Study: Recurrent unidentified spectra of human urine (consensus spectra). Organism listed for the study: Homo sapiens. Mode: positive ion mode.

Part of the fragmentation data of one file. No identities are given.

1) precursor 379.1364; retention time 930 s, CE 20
136.0475 1; 167.1061 1; 203.0691 2; 379.1364 100

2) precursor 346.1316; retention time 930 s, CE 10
162.0220 1; 178.0321 1; 179.0358 1; 207.1017 2; 225.1118 2; 315.0878 1; 328.1214 2; 329.1048 1; 329.2069 1; 346.1313 100

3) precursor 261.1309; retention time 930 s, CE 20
261.1312 100

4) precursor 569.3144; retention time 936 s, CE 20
569.3146 100

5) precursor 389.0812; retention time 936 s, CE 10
133.0858 2; 177.1125 1; 213.1485 2; 343.0721 3; 348.0985 1; 366.1096 2; 371.1708 2; 371.2276 14; 372.2313 9; 389.0808 100

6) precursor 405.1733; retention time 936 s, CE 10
96.9899 2; 157.1238 2; 199.1063 2; 214.1743 2; 229.0859 4; 229.1413 7; 308.7898 2; 363.9872 3; 398.2101 2; 405.1728 100

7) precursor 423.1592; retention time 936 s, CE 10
229.1437 2; 230.1464 2; 247.0947 3; 247.1309 7; 265.0755 2; 307.0867 2; 322.0748 20; 361.0969 1; 363.0763 2; 423.1605 100

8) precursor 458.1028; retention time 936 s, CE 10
170.0605 3; 186.8425 1; 209.7536 1; 279.1644 1; 283.0401 2; 294.0704 1; 301.0501 3; 319.0592 2; 359.2898 1; 458.1028 100

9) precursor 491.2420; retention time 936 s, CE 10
97.0059 3; 132.0294 3; 181.0711 3; 299.3650 4; 312.2172 47; 313.2248 24; 315.0861 4; 330.2278 14; 362.1998 66; 491.2422 100

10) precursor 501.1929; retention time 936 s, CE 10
82.9848 4; 84.8742 3; 178.2274 8; 239.7243 4; 257.7089 3; 265.1433 9; 319.0671 3; 371.9261 3; 432.3632 4; 501.1918 100

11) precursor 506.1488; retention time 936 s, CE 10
51.0217 6; 154.0685 13; 157.8055 5; 178.2264 9; 181.0810 6; 269.0660 6; 395.1518 6; 457.9910 6; 489.1185 6; 506.1484 100

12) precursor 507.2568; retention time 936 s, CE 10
105.9389 1; 232.8791 1; 340.9551 1; 387.8287 1; 419.4054 1; 443.8030 1; 463.2162 1; 487.0266 2; 497.4105 1; 507.2562 100
